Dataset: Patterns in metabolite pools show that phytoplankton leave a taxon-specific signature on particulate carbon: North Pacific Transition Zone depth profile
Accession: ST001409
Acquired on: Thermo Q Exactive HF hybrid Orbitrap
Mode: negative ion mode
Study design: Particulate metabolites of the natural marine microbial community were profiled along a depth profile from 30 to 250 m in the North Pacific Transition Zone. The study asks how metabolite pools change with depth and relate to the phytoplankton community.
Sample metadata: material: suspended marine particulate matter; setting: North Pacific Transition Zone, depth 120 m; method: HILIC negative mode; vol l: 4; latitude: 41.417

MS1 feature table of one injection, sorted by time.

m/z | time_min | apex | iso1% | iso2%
461.660 | 10.93 | 4.5e4 | - | -
483.321 | 10.93 | 4.2e4 | - | -
128.516 | 10.93 | 4.2e4 | - | -
585.998 | 10.93 | 4.1e4 | - | -
817.679 | 10.93 | 3.7e4 | - | -
874.674 | 10.93 | 3.3e4 | - | -
150.860 | 10.93 | 2.8e4 | - | -
93.922 | 10.93 | 2.7e4 | - | -
409.987 | 10.95 | 4.1e5 | - | -
694.669 | 10.95 | 3.7e5 | 20 | 58
499.657 | 10.95 | 3.6e5 | - | -
695.334 | 10.95 | 3.3e5 | 13 | -
353.988 | 10.95 | 2.1e5 | - | -
693.337 | 10.95 | 1.9e5 | - | -
437.487 | 10.95 | 1.9e5 | - | -
836.676 | 10.95 | 1.7e5 | 123 | -
426.989 | 10.95 | 1.6e5 | - | -
496.995 | 10.95 | 1.5e5 | - | -
659.333 | 10.95 | 1.5e5 | - | -
658.667 | 10.95 | 1.3e5 | - | -
640.334 | 10.95 | 1.2e5 | - | -
445.322 | 10.95 | 1.2e5 | - | -
445.988 | 10.95 | 1.1e5 | - | -
660.665 | 10.95 | 9.7e4 | - | -
446.654 | 10.95 | 8.8e4 | - | -
550.663 | 10.95 | 8.7e4 | - | -
767.336 | 10.95 | 8.7e4 | - | -
836.510 | 10.95 | 8.5e4 | - | -
729.338 | 10.95 | 8.3e4 | - | -
606.329 | 10.95 | 8.2e4 | - | -
496.329 | 10.95 | 8.2e4 | - | -
765.339 | 10.95 | 7.9e4 | - | -
785.669 | 10.95 | 7.9e4 | - | -
676.335 | 10.95 | 7.8e4 | 31 | -
553.992 | 10.95 | 7.7e4 | - | -
728.006 | 10.95 | 7.2e4 | - | -
463.656 | 10.95 | 6.7e4 | - | -
459.995 | 10.95 | 6.7e4 | - | -
479.992 | 10.95 | 6.4e4 | - | -
764.674 | 10.95 | 6.3e4 | - | -
604.998 | 10.95 | 6.2e4 | - | -
624.661 | 10.95 | 6.0e4 | - | -
386.481 | 10.95 | 5.8e4 | - | -
410.652 | 10.95 | 5.8e4 | - | -
535.657 | 10.95 | 5.8e4 | - | -
606.994 | 10.95 | 5.6e4 | - | -
783.340 | 10.95 | 5.6e4 | - | -
409.321 | 10.95 | 5.5e4 | - | -
502.320 | 10.95 | 5.4e4 | - | -
820.340 | 10.95 | 5.3e4 | - | -
623.330 | 10.95 | 5.3e4 | - | -
728.673 | 10.95 | 5.2e4 | - | -
274.483 | 10.95 | 5.0e4 | - | -
769.333 | 10.95 | 4.8e4 | - | -
131.274 | 10.95 | 4.6e4 | - | -
604.332 | 10.95 | 4.4e4 | - | -
519.322 | 10.95 | 4.4e4 | - | -
534.327 | 10.95 | 3.8e4 | - | -
141.972 | 10.95 | 3.8e4 | - | -
748.337 | 10.95 | 3.7e4 | - | -
603.665 | 10.95 | 3.3e4 | - | -
835.678 | 10.95 | 3.2e4 | - | -
463.989 | 10.96 | 3.1e5 | - | -
332.479 | 10.96 | 1.7e5 | - | -
517.325 | 10.96 | 1.7e5 | - | -
519.988 | 10.96 | 1.3e5 | - | -
380.490 | 10.96 | 1.1e5 | - | -
515.328 | 10.96 | 1.1e5 | - | -
300.984 | 10.96 | 9.7e4 | - | -
730.670 | 10.96 | 8.6e4 | - | -
275.481 | 10.96 | 8.4e4 | - | -
605.664 | 10.96 | 7.5e4 | - | -
819.675 | 10.96 | 6.9e4 | - | -
554.657 | 10.96 | 6.9e4 | - | -
587.996 | 10.96 | 6.5e4 | - | -
768.002 | 10.96 | 6.2e4 | - | -
333.477 | 10.96 | 6.1e4 | - | -
732.665 | 10.96 | 5.9e4 | - | -
433.493 | 10.96 | 5.9e4 | - | -
698.662 | 10.96 | 5.8e4 | - | -
412.982 | 10.96 | 5.8e4 | - | -
731.336 | 10.96 | 5.7e4 | - | -
589.994 | 10.96 | 5.6e4 | - | -
589.326 | 10.96 | 5.4e4 | - | -
704.501 | 10.96 | 5.3e4 | - | -
661.995 | 10.96 | 4.8e4 | - | -
227.556 | 10.96 | 3.7e4 | - | -
357.482 | 10.96 | 3.6e4 | - | -
662.661 | 10.96 | 3.2e4 | - | -
570.330 | 10.96 | 3.0e4 | - | -
132.914 | 10.96 | 2.1e4 | - | -
387.479 | 10.96 | 1.7e4 | - | -
498.326 | 10.98 | 3.5e5 | 13 | 73
358.981 | 10.98 | 2.8e5 | - | -
384.484 | 10.98 | 1.8e5 | - | -
516.659 | 10.98 | 1.4e5 | - | -
513.996 | 10.98 | 1.2e5 | - | -
426.323 | 10.98 | 1.2e5 | - | -
434.491 | 10.98 | 1.2e5 | - | -
443.991 | 10.98 | 8.3e4 | - | -
